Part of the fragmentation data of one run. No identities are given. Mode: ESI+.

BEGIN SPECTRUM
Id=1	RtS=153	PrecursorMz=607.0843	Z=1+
         m/z       I(rel)
-------------------------
    322.1251            4
    321.1206           25
    315.0373           26
    310.1232            7
    309.1208          100
    277.1309           19
    275.1164            5
END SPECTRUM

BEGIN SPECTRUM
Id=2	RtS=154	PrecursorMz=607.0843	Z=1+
         m/z       I(rel)
-------------------------
    589.3558            9
    562.1293            7
    314.9273          100
    309.0134           68
END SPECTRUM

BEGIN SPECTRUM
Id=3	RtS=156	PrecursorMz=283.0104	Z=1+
         m/z       I(rel)
-------------------------
    266.0766           12
    265.1666           21
    255.0327            4
    250.0056            5
    239.0948           10
    229.0792            4
    221.2105           14
    205.0189            5
    195.1254           16
    177.0380          100
    133.0068           71
     89.0768           39
END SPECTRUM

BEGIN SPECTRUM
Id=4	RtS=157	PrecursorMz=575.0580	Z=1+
         m/z       I(rel)
-------------------------
    493.1123           23
    315.0369           98
    283.0106          100
    255.1205            5
    254.0932            5
    227.0238            6
    226.9875           12
    184.9774            6
    181.0837            8
    128.9534           11
END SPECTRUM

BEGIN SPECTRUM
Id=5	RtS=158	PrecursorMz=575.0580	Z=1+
         m/z       I(rel)
-------------------------
    530.8603           12
    516.8256           10
    492.9883           10
    488.8596            5
    314.9578           92
    282.9073          100
END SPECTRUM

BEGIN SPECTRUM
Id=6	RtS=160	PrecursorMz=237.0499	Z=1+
         m/z       I(rel)
-------------------------
    219.1793           13
    218.2163            5
    209.1476           11
    204.9679          100
    163.0619           10
    118.9888           12
    104.0715            6
END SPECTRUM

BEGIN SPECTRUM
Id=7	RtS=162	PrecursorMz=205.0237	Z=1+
         m/z       I(rel)
-------------------------
    188.0262          100
    186.8234           19
    172.1349           10
    167.1440            6
    163.1323            4
    161.1951            5
    160.1087            6
    159.1056            5
    149.0325           17
    135.1515            7
    104.1012            6
END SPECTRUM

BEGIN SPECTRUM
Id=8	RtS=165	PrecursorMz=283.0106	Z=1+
         m/z       I(rel)
-------------------------
    266.1788           20
    265.2580           98
    255.2940            8
    251.0129           31
    248.1760            5
    240.2903            7
    225.0943            5
    224.2486            5
    223.0963           16
    215.2063            7
    209.1641           41
    208.1096            9
    207.1332           13
    201.2054           10
    195.1322           22
    181.1039            6
    177.0855          100
    151.1130           20
    133.0132           73
    125.0900            7
     89.0546           67
END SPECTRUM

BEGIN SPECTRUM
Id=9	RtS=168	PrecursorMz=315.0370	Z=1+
         m/z       I(rel)
-------------------------
    298.3584            6
    297.1557           20
    287.2449           10
    283.0215          100
    269.1919           16
    258.1702            5
    255.1455           40
    254.1990           24
    228.9731            6
    219.1406            5
    196.9709            7
    187.0974           14
    155.0811            4
    140.0913            6
    138.0957            8
END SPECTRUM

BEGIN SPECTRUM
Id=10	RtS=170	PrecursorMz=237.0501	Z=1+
         m/z       I(rel)
-------------------------
    220.2207            5
    219.0987          100
    218.2169            9
    209.0448            8
    208.0926            4
    204.9881           82
    201.1052            7
    195.1453            8
    193.0981            4
    191.1439           18
    181.0823           12
    179.0868           26
    177.0691           24
    175.1096            5
    171.1821            9
    167.1943            4
    163.1145           27
    160.0516            8
    159.0869            8
    138.1406            5
    135.1042            8
    131.0905            5
    123.0038            6
    118.9526            5
    117.0369            5
    104.9937            6
    104.0915           44
     97.0619            5
END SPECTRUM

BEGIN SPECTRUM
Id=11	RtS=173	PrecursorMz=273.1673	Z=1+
         m/z       I(rel)
-------------------------
    257.2008            6
    256.1965            6
    255.2809          100
    253.8529            6
    241.1209           21
    232.1765            4
    231.0678           15
    207.2473            7
    205.2135            6
    191.0012            4
    189.1491            7
    171.1290            4
    167.0126            5
    145.1603            6
    135.1375            4
    133.0888           64
     85.0050            5
END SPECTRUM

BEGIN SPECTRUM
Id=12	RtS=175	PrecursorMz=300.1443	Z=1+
         m/z       I(rel)
-------------------------
    286.0469            4
    283.1316          100
    282.3358           49
    259.1693           10
    249.1757            6
    241.2415           51
    237.1423            7
    209.1903            5
    168.1918            6
    165.0348            4
    139.1348            9
    132.0733            7
END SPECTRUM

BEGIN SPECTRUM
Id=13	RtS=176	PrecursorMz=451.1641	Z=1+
         m/z       I(rel)
-------------------------
    433.0562           20
    395.0078          100
    387.1029           21
END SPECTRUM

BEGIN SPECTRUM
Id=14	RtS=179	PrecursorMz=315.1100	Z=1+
         m/z       I(rel)
-------------------------
    298.1103            5
    297.0946           24
    283.0361           50
    273.0780            5
    269.2218            8
    256.1105           33
    255.0840          100
    254.1837           27
    187.0291            9
    153.0142            9
     84.9980           12
END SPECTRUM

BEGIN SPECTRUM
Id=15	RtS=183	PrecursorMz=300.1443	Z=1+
         m/z       I(rel)
-------------------------
    283.0305          100
    282.0980           24
    272.2337            4
    255.1495            4
    240.1415            8
    212.2145            8
    171.1215            6
    168.0243            4
    160.0239            4
    130.0429            6
END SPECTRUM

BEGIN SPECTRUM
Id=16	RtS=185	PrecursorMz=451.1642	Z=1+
         m/z       I(rel)
-------------------------
    433.0368           57
    395.0092          100
    387.0926           65
    331.0585            5
END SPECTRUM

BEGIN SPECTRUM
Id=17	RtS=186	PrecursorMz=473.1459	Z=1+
         m/z       I(rel)
-------------------------
    473.1495          100
    455.2042            8
    417.0760            5
    413.4179            4
    410.1548           15
    409.1588           78
    373.2062            6
END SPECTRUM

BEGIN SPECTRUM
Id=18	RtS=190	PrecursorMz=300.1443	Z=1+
         m/z       I(rel)
-------------------------
    283.7828            4
    283.1232          100
    282.1632           60
    272.1896            6
    269.0547            5
    264.2867            6
    255.3122            7
    241.0441           18
    240.0280            8
    226.0674           12
    186.2400            7
    181.1622            6
    168.0380           11
    112.0264            6
END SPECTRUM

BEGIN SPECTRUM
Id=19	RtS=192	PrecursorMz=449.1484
         m/z       I(rel)
-------------------------
    430.7805           10
    393.0868          100
    337.0235           34
    328.8337           54
    260.9936            6
END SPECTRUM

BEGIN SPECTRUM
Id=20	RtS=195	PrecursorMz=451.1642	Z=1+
         m/z       I(rel)
-------------------------
    433.0439           50
    395.0099          100
    387.0750           56
END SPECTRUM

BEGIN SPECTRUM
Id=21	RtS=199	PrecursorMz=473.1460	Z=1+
         m/z       I(rel)
-------------------------
    464.9000            5
    456.3043            8
    455.2704           26
    454.4416            6
    437.9286            5
    437.0260            9
    431.7774            9
    427.3152            6
    417.0674           34
    415.1375            6
    413.9335           10
    413.2106            8
    410.2453           21
    409.1645          100
    374.8206            6
    371.1503            8
    353.1562            6
    325.1375            4
    303.2447            6
    208.9454            4
END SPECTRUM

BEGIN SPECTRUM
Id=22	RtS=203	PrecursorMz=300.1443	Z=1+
         m/z       I(rel)
-------------------------
    283.0994          100
    282.2018           38
    269.1054            6
    268.2411           13
    259.0775            6
    254.2636           11
    244.1425            5
    230.2583            4
    225.1652            4
    222.2444            5
    216.1722            6
    212.1922            4
    171.0018            5
    169.2108            7
    162.8182            5
    159.1756            4
    123.1054            9
    120.0286            5
    114.0674            5
     86.1138           30
END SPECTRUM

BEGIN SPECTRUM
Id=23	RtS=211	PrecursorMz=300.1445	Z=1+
         m/z       I(rel)
-------------------------
    283.1422          100
    282.0975           61
    268.2493           10
    264.9402            6
    264.1408            6
    258.0777            6
    254.3177           10
    250.2579            5
    249.1350            6
    239.8882            9
    205.0889            5
    192.0717            4
    181.0349            5
    168.0362            6
    114.0763            8
     95.1184            8
     92.8928            6
END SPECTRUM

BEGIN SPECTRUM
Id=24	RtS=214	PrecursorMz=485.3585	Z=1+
         m/z       I(rel)
-------------------------
    468.2598           10
    467.0956           14
    385.2799           19
    302.1592           17
    185.1638            5
    184.0894          100
END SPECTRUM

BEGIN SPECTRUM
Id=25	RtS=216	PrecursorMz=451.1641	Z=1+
         m/z       I(rel)
-------------------------
    433.1077           50
    395.0400          100
    387.1444           52
END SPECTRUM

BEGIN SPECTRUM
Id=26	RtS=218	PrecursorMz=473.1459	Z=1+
         m/z       I(rel)
-------------------------
    456.2951            8
    455.2673           30
    454.4199           10
    441.3931            5
    437.2707           20
    431.8383           10
    429.3386            5
    419.2709            5
    417.1030           27
    413.8889           10
    413.2289            4
    410.1447           25
    409.1721          100
    384.7344            4
    374.9622           10
    371.1562           10
    329.2538            4
    271.1125            4
END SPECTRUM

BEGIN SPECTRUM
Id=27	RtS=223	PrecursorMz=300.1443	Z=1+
         m/z       I(rel)
-------------------------
    283.6979            8
    283.0338          100
    282.0868           85
    268.2162            7
    265.1621           42
    258.9623            7
    257.8462            7
    241.1755           10
    240.1266           14
    236.0112            5
    232.2825            9
    228.1921            5
    227.2899            5
    225.2469            9
    223.0910            6
    215.1452            6
    212.2639           10
    193.0439            6
    185.9329            6
    176.1940            7
    174.0605            5
    167.1511            6
    165.0229           14
    162.1216            7
    155.0576           15
    146.0834           11
    114.0967            9
     84.0075            6
END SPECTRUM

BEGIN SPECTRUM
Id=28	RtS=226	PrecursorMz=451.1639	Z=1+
         m/z       I(rel)
-------------------------
    433.1267           52
    395.0586          100
    387.1595           58
    331.1289            4
END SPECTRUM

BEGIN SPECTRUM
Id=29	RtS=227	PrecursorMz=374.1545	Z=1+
         m/z       I(rel)
-------------------------
    374.1555          100
    177.0855            8
    176.0818           47
    148.0506            2
END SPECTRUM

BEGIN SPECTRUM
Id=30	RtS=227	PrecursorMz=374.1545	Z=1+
         m/z       I(rel)
-------------------------
    357.2188           16
    356.1975           19
    339.3158            6
    338.2144            5
    329.0977            8
    297.2294            4
    177.0807           27
    176.0200          100
    147.9410           15
     97.0922            4
END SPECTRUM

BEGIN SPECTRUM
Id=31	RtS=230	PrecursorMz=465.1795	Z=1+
         m/z       I(rel)
-------------------------
    433.0392          100
    408.9936           51
    387.0826           65
    331.0266            5
END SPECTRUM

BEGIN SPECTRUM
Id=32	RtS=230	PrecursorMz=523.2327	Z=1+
         m/z       I(rel)
-------------------------
    478.8277            7
    465.3364            8
    460.8183          100
    442.8076           86
    392.1309            6
    380.8525           14
    362.8412           46
    357.2079            7
    229.1755            6
    165.8930            6
    148.1815            5
    111.9955            6
END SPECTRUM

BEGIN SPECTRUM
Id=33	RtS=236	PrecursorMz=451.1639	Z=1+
         m/z       I(rel)
-------------------------
    433.1057           51
    395.0520          100
    387.1451           52
    331.1074            4
END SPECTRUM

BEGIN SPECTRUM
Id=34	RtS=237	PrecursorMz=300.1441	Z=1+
         m/z       I(rel)
-------------------------
    283.0913          100
    282.0606           15
END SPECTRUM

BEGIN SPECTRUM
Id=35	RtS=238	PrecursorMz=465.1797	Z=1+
         m/z       I(rel)
-------------------------
    433.0662          100
    409.0229           47
    387.0989           61
    331.0817            5
END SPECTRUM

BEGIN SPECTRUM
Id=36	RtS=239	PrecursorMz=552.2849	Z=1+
         m/z       I(rel)
-------------------------
    489.7724           23
    471.7611          100
    465.1823            9
    433.1523           12
    391.7949           58
    387.1941            9
    331.1262            6
    184.0725            4
END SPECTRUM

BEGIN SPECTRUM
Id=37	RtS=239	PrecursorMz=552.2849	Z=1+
         m/z       I(rel)
-------------------------
    535.2172            5
    534.3080           17
    494.2378           12
    465.1146          100
    409.1382            6
    327.2961            7
    283.1647            5
END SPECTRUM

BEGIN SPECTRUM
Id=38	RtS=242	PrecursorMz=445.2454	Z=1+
         m/z       I(rel)
-------------------------
    436.8203           38
    428.9873          100
    428.3083           27
    427.2525           70
    413.3294           14
    409.3474           31
    405.3297           11
    402.7225            9
    399.0366           13
    391.4323           15
    385.1244           27
    381.8940           18
    374.9587            9
    371.0992            8
    369.0082            9
    360.1914            8
    347.0619           21
    345.1116           11
    343.0943            9
    335.0775           14
    332.2942            8
    319.2860            9
    309.9052            9
    284.8149           12
    271.1143           24
    239.0268            9
    183.1189           13
    168.8908            8
END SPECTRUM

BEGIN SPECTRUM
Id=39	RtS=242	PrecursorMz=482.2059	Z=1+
         m/z       I(rel)
-------------------------
    462.4341           53
    409.1173           93
    402.8344          100
    359.9293           53
    352.6519           45
    350.9601           45
    276.2579           39
    177.1736           53
    117.8893           42
    100.1376           41
END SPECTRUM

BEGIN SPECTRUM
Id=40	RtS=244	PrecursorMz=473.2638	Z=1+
         m/z       I(rel)
-------------------------
    456.3174            9
    455.3573           69
    454.4207           16
    441.2990            4
    437.3677           12
    427.3036            4
    418.0833            5
    417.1221           19
    415.2110           14
    414.0399           11
    413.1998           17
    410.1720           34
    409.1546          100
    387.1593            9
    375.0122            6
    372.1514            5
    371.2328           19
    369.2256            5
    357.2213            5
    330.1456            8
    329.1181            5
    284.2948            4
    267.1517            6
    234.1404            5
END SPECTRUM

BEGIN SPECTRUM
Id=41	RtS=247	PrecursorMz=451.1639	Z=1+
         m/z       I(rel)
-------------------------
    433.0292           49
    394.9836          100
    387.0741           54
    331.0529            5
END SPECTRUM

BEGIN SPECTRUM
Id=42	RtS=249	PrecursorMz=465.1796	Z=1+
         m/z       I(rel)
-------------------------
    433.0860          100
    409.0417           50
    387.0930           65
    331.0710            5
END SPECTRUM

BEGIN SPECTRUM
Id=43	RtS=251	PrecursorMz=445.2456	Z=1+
         m/z       I(rel)
-------------------------
    436.7057           26
    429.0496          100
    427.8643           39
    427.0301           42
    409.2579           33
    407.1553            6
    387.2434           17
    385.4475           15
    384.1040            6
    382.7301            7
    381.4012            6
    373.3447           10
    367.4191            6
    357.1546           10
    355.0467            8
    346.9654           13
    346.3057            7
    338.9868           13
    333.4044            5
    313.2149           10
    285.1674            8
    281.2076            7
    271.1438            9
    255.2280            8
    235.1026            7
    199.0368           11
    158.0929            9
    123.0044            7
END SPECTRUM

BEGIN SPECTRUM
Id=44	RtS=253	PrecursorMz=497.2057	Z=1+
         m/z       I(rel)
-------------------------
    479.0903           26
    466.0657            6
    465.0681           57
    447.0353           25
    441.0273            6
    419.0958          100
    401.1165           45
    196.9492           13
END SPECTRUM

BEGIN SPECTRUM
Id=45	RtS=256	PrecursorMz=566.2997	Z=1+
         m/z       I(rel)
-------------------------
    549.3588           13
    548.5602           21
    534.1411            9
    530.0814            8
    524.9405            4
    508.3400            4
    506.1922            5
    503.2589            6
    498.1985            6
    497.2315            9
    493.1960            9
    485.2850            7
    481.0320            5
    479.0914            4
    473.0681            4
    466.1149            7
    465.1026          100
    180.0229            5
    168.8802            4
END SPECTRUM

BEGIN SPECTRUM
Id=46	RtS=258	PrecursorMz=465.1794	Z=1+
         m/z       I(rel)
-------------------------
    433.0901          100
    409.0582           54
    387.1357           67
    331.0775            4
END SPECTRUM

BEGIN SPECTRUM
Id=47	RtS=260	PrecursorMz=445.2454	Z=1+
         m/z       I(rel)
-------------------------
    437.4452           12
    436.8171           15
    429.1003          100
    427.3640           55
    426.3439           11
    409.1811           14
    401.1649            4
    399.3507           19
    375.4095           20
    343.2178           11
    341.2368            5
    333.1642            7
    303.1774            5
    301.2464            8
    299.2491           13
    287.2369            7
    253.1682           18
    245.1947            6
    197.1750            5
    181.1424            6
    171.1672            8
    136.9815            4
END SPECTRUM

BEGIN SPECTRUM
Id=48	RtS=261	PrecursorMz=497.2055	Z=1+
         m/z       I(rel)
-------------------------
    479.1602           27
    466.1327            4
    465.1250           61
    447.1474           24
    441.0964            7
    440.1009            5
    419.1773          100
    401.1754           49
    197.0063           13
END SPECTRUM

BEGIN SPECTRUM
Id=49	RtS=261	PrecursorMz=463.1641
         m/z       I(rel)
-------------------------
    463.1644           31
    407.1020          100
    351.0393           16
    275.0079           10
END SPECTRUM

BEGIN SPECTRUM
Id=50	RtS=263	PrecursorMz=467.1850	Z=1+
         m/z       I(rel)
-------------------------
    435.0753          100
    434.1024           95
    433.1676           12
    411.0505           22
    410.0577           25
    409.0873            7
    389.1158           57
    388.1403           61
    387.1476           11
    332.1746            4
END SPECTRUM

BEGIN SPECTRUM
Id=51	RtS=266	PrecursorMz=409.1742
         m/z       I(rel)
-------------------------
    391.2194            5
    376.9981          100
    352.9669            4
    331.0598           62
END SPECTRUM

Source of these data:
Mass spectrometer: LTQ Velos ETD
Run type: pooled QC
Method: LC-MS/MS lipidomics positive mode
Dataset: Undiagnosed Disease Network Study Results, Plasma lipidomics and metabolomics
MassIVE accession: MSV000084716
